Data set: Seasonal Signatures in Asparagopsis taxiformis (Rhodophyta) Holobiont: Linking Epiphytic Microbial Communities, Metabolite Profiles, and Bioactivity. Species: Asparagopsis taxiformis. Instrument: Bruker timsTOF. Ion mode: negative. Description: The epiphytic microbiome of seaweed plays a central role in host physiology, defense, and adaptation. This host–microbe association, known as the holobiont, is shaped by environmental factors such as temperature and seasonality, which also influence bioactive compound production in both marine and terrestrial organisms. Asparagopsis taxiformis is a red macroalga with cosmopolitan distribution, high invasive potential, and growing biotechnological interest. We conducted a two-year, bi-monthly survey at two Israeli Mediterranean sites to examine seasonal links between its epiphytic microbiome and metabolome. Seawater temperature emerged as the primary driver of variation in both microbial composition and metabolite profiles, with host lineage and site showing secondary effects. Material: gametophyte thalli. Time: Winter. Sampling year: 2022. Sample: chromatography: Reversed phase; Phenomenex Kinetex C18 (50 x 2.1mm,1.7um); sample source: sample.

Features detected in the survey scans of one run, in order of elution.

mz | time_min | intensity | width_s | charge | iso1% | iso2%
419.302 | 10.83 | 1.3e3 | 30 | - | - | -
537.351 | 10.83 | 1.2e3 | 23 | - | - | -
725.402 | 10.86 | 3.0e3 | 11 | - | - | -
953.417 | 10.86 | 2.9e3 | 15 | 1 | 44 | 83
154.948 | 10.86 | 2.6e3 | 65 | - | - | -
743.449 | 10.86 | 2.5e3 | 7 | - | - | -
1211.753 | 10.86 | 2.1e3 | 9 | 1 | 84 | -
696.616 | 10.86 | 2.1e3 | 17 | - | - | -
719.212 | 10.86 | 2.0e3 | 11 | 3 | 163 | -
719.106 | 10.86 | 2.0e3 | 9 | - | - | -
705.498 | 10.86 | 2.0e3 | 18 | - | - | -
523.276 | 10.86 | 1.9e3 | 13 | - | - | -
433.264 | 10.86 | 1.9e3 | 59 | - | - | -
719.707 | 10.86 | 1.8e3 | 13 | - | - | -
103.004 | 10.86 | 1.6e3 | 17 | - | - | -
174.077 | 10.86 | 1.6e3 | 13 | - | - | -
691.485 | 10.86 | 1.4e3 | 13 | - | - | -
963.446 | 10.89 | 3.2e3 | 19 | 1 | 55 | -
657.413 | 10.89 | 3.0e3 | 13 | - | - | -
537.396 | 10.89 | 3.0e3 | 60 | - | - | -
605.447 | 10.89 | 2.9e3 | 58 | - | - | -
611.384 | 10.89 | 2.8e3 | 61 | 1 | 51 | -
667.478 | 10.89 | 2.4e3 | 7 | - | - | -
773.633 | 10.89 | 2.3e3 | 51 | - | - | -
755.530 | 10.89 | 2.1e3 | 47 | - | - | -
531.373 | 10.89 | 2.1e3 | 83 | - | - | -
742.656 | 10.89 | 2.0e3 | 40 | - | - | -
720.554 | 10.89 | 2.0e3 | 22 | - | - | -
719.660 | 10.89 | 1.9e3 | 11 | - | - | -
199.171 | 10.89 | 1.8e3 | 75 | - | - | -
755.425 | 10.89 | 1.6e3 | 39 | - | - | -
718.720 | 10.89 | 1.6e3 | 7 | - | - | -
765.556 | 10.89 | 1.5e3 | 34 | - | - | -
145.033 | 10.89 | 1.4e3 | 18 | - | - | -
521.128 | 10.92 | 3.2e3 | 9 | - | - | -
525.311 | 10.92 | 3.1e3 | 116 | 1 | 44 | -
357.320 | 10.92 | 3.1e3 | 56 | - | - | -
759.443 | 10.92 | 2.7e3 | 9 | - | - | -
724.457 | 10.92 | 2.6e3 | 93 | - | - | -
491.374 | 10.92 | 2.3e3 | 9 | - | - | -
253.094 | 10.92 | 2.0e3 | 66 | - | - | -
717.573 | 10.92 | 1.9e3 | 32 | - | - | -
846.639 | 10.92 | 1.9e3 | 36 | - | - | -
745.391 | 10.92 | 1.9e3 | 8 | - | - | -
747.388 | 10.92 | 1.7e3 | 8 | - | - | -
682.551 | 10.92 | 1.6e3 | 52 | - | - | -
749.543 | 10.92 | 1.6e3 | 48 | - | - | -
290.776 | 10.92 | 1.5e3 | 34 | - | - | -
299.045 | 10.95 | 3.4e3 | 105 | - | - | -
479.306 | 10.95 | 3.4e3 | 62 | 1 | 48 | -
187.877 | 10.95 | 3.0e3 | 43 | - | - | -
709.489 | 10.95 | 2.8e3 | 28 | - | - | -
237.099 | 10.95 | 2.4e3 | 82 | - | - | -
515.282 | 10.95 | 2.3e3 | 100 | - | - | -
654.604 | 10.95 | 1.8e3 | 23 | - | - | -
392.311 | 10.95 | 1.2e3 | 19 | - | - | -
614.358 | 10.95 | 1.2e3 | 13 | - | - | -
486.275 | 10.95 | 1.2e3 | 13 | - | - | -
539.327 | 10.98 | 3.4e3 | 73 | 1 | 48 | -
723.424 | 10.98 | 3.2e3 | 7 | - | - | -
328.286 | 10.98 | 2.8e3 | 11 | - | - | -
669.302 | 10.98 | 2.7e3 | 39 | - | - | -
731.442 | 10.98 | 2.6e3 | 38 | - | - | -
170.845 | 10.98 | 2.6e3 | 61 | - | - | -
174.841 | 10.98 | 2.3e3 | 51 | - | - | -
311.118 | 10.98 | 2.2e3 | 91 | - | - | -
903.517 | 10.98 | 2.2e3 | 47 | - | - | -
425.185 | 10.98 | 2.1e3 | 69 | - | - | -
731.628 | 10.98 | 1.9e3 | 55 | - | - | -
845.636 | 11.02 | 2.6e3 | 44 | - | - | -
383.175 | 11.02 | 2.2e3 | 102 | - | - | -
144.965 | 11.02 | 2.0e3 | 257 | - | - | -
606.449 | 11.02 | 1.3e3 | 13 | - | - | -
779.574 | 11.02 | 1.3e3 | 35 | - | - | -
367.162 | 11.04 | 2.5e3 | 96 | - | - | -
739.419 | 11.04 | 2.4e3 | 11 | - | - | -
569.283 | 11.04 | 1.9e3 | 52 | - | - | -
645.513 | 11.04 | 1.8e3 | 52 | - | - | -
218.831 | 11.08 | 3.0e3 | 29 | - | - | -
728.640 | 11.08 | 2.5e3 | 43 | - | - | -
477.388 | 11.08 | 2.0e3 | 62 | - | - | -
596.378 | 11.08 | 1.9e3 | 57 | - | - | -
131.945 | 11.08 | 1.9e3 | 30 | - | - | -
132.924 | 11.08 | 1.6e3 | 22 | - | - | -
657.335 | 11.08 | 1.4e3 | 41 | - | - | -
115.076 | 11.08 | 1.4e3 | 13 | - | - | -
772.532 | 11.08 | 1.3e3 | 7 | - | - | -
741.434 | 11.10 | 1.5e3 | 12 | - | - | -
844.588 | 11.10 | 1.1e3 | 10 | - | - | -
833.678 | 11.13 | 2.7e3 | 91 | - | - | -
127.002 | 11.13 | 2.2e3 | 76 | - | - | -
760.620 | 11.13 | 2.1e3 | 64 | - | - | -
101.924 | 11.13 | 2.0e3 | 35 | - | - | -
141.017 | 11.16 | 3.0e3 | 56 | - | - | -
735.528 | 11.16 | 2.4e3 | 80 | 1 | 64 | -
955.420 | 11.16 | 1.9e3 | 14 | - | - | -
615.448 | 11.16 | 1.9e3 | 9 | - | - | -
965.448 | 11.16 | 1.9e3 | 35 | - | - | -
829.568 | 11.16 | 1.8e3 | 18 | - | - | -
132.868 | 11.16 | 1.1e3 | 14 | - | - | -
884.495 | 11.19 | 1.8e3 | 13 | - | - | -
831.581 | 11.21 | 3.4e3 | 11 | 1 | 49 | -
685.443 | 11.21 | 2.9e3 | 6 | - | - | -
817.569 | 11.21 | 2.8e3 | 8 | 1 | 52 | -
798.555 | 11.21 | 2.5e3 | 23 | 1 | 68 | -
843.583 | 11.21 | 2.2e3 | 22 | - | - | -
379.359 | 11.24 | 3.4e3 | 12 | - | - | -
123.902 | 11.24 | 1.6e3 | 42 | - | - | -
665.536 | 11.26 | 1.4e3 | 23 | - | - | -
326.270 | 11.29 | 2.5e3 | 9 | - | - | -
239.095 | 11.29 | 1.5e3 | 24 | - | - | -
714.625 | 11.29 | 1.4e3 | 22 | - | - | -
842.493 | 11.31 | 3.5e3 | 47 | - | - | -
888.498 | 11.31 | 3.1e3 | 29 | 1 | 56 | 47
214.860 | 11.31 | 1.7e3 | 34 | - | - | -
496.282 | 11.34 | 3.5e3 | 10 | - | - | -
556.302 | 11.34 | 2.8e3 | 10 | - | - | -
405.037 | 11.34 | 2.4e3 | 9 | - | - | -
391.021 | 11.34 | 2.4e3 | 10 | - | - | -
671.427 | 11.34 | 2.0e3 | 13 | - | - | -
775.591 | 11.36 | 1.9e3 | 5 | - | - | -
881.470 | 11.40 | 2.3e3 | 31 | - | - | -
437.320 | 11.44 | 2.3e3 | 5 | - | - | -
664.515 | 11.46 | 3.3e3 | 7 | 1 | 58 | -
642.469 | 11.46 | 2.6e3 | 7 | - | - | -
720.296 | 11.46 | 2.3e3 | 7 | - | - | -
722.430 | 11.48 | 2.1e3 | 7 | - | - | -
813.363 | 11.52 | 1.9e3 | 6 | - | - | -
199.898 | 11.53 | 2.1e3 | 35 | - | - | -
843.496 | 11.53 | 2.1e3 | 35 | 1 | 79 | -
234.921 | 11.53 | 1.9e3 | 14 | - | - | -
197.902 | 11.53 | 1.6e3 | 33 | - | - | -
961.433 | 11.53 | 1.5e3 | 15 | - | - | -
902.514 | 11.55 | 3.4e3 | 37 | 1 | 64 | -
237.916 | 11.57 | 2.3e3 | 22 | - | - | -
376.856 | 11.57 | 1.7e3 | 13 | - | - | -
239.912 | 11.57 | 1.6e3 | 15 | - | - | -
882.469 | 11.57 | 1.3e3 | 17 | - | - | -
378.852 | 11.60 | 1.8e3 | 15 | - | - | -
174.954 | 11.60 | 1.6e3 | 8 | - | - | -
817.240 | 11.60 | 1.4e3 | 7 | - | - | -
960.428 | 11.62 | 2.1e3 | 41 | - | - | -
156.943 | 11.62 | 2.0e3 | 14 | - | - | -
176.885 | 11.62 | 1.8e3 | 14 | - | - | -
380.848 | 11.62 | 1.4e3 | 10 | - | - | -
320.881 | 11.64 | 2.9e3 | 13 | - | - | -
176.949 | 11.64 | 2.4e3 | 24 | - | - | -
338.762 | 11.64 | 1.3e3 | 8 | - | - | -
240.908 | 11.66 | 3.2e3 | 21 | - | - | -
217.854 | 11.66 | 3.1e3 | 43 | - | - | -
199.851 | 11.66 | 1.9e3 | 5 | - | - | -
100.968 | 11.69 | 3.3e3 | 18 | - | - | -
360.840 | 11.69 | 2.9e3 | 12 | - | - | -
280.868 | 11.69 | 2.1e3 | 14 | - | - | -
298.879 | 11.69 | 2.0e3 | 14 | - | - | -
382.842 | 11.69 | 1.7e3 | 9 | - | - | -
202.891 | 11.71 | 2.7e3 | 13 | - | - | -
279.871 | 11.71 | 2.4e3 | 16 | - | - | -
420.972 | 11.71 | 2.3e3 | 11 | - | - | -
438.818 | 11.71 | 2.2e3 | 14 | - | - | -
358.845 | 11.71 | 1.8e3 | 15 | - | - | -
420.807 | 11.71 | 1.6e3 | 9 | - | - | -
160.935 | 11.71 | 1.6e3 | 9 | - | - | -
436.821 | 11.73 | 3.5e3 | 15 | - | - | -
300.875 | 11.73 | 2.1e3 | 12 | - | - | -
188.906 | 11.73 | 1.1e3 | 13 | - | - | -
180.842 | 11.75 | 2.6e3 | 16 | - | - | -
178.844 | 11.75 | 2.3e3 | 22 | - | - | -
184.864 | 11.75 | 2.0e3 | 13 | - | - | -
294.832 | 11.75 | 1.7e3 | 7 | - | - | -
588.501 | 11.79 | 1.8e3 | 28 | - | - | -
196.870 | 11.82 | 2.9e3 | 16 | - | - | -
134.973 | 11.84 | 1.8e3 | 20 | - | - | -
180.926 | 11.87 | 2.3e3 | 20 | - | - | -
302.834 | 11.91 | 1.8e3 | 9 | - | - | -
342.827 | 11.91 | 1.7e3 | 10 | - | - | -
156.921 | 11.93 | 3.3e3 | 54 | - | - | -
448.791 | 11.93 | 1.2e3 | 10 | - | - | -
392.855 | 11.95 | 3.1e3 | 23 | - | - | -
408.799 | 11.97 | 1.4e3 | 14 | - | - | -
429.213 | 11.99 | 2.6e3 | 13 | - | - | -
288.888 | 11.99 | 1.4e3 | 10 | - | - | -
248.895 | 11.99 | 1.2e3 | 10 | - | - | -
238.870 | 12.00 | 2.4e3 | 21 | - | - | -
237.872 | 12.00 | 2.0e3 | 21 | - | - | -
458.828 | 12.02 | 2.4e3 | 42 | - | - | -
118.952 | 12.02 | 2.0e3 | 26 | - | - | -
116.972 | 12.02 | 1.5e3 | 15 | - | - | -
394.853 | 12.02 | 1.4e3 | 7 | - | - | -
240.871 | 12.04 | 3.3e3 | 20 | - | - | -
498.819 | 12.04 | 1.4e3 | 18 | - | - | -
188.906 | 12.04 | 1.4e3 | 15 | - | - | -
162.894 | 12.06 | 2.1e3 | 23 | - | - | -
234.872 | 12.06 | 2.0e3 | 12 | - | - | -
239.872 | 12.06 | 1.4e3 | 14 | - | - | -
132.924 | 12.08 | 1.7e3 | 17 | - | - | -
160.893 | 12.08 | 1.6e3 | 13 | - | - | -
242.874 | 12.08 | 1.4e3 | 15 | - | - | -
562.769 | 12.10 | 1.9e3 | 36 | - | - | -
159.894 | 12.10 | 1.8e3 | 14 | - | - | -
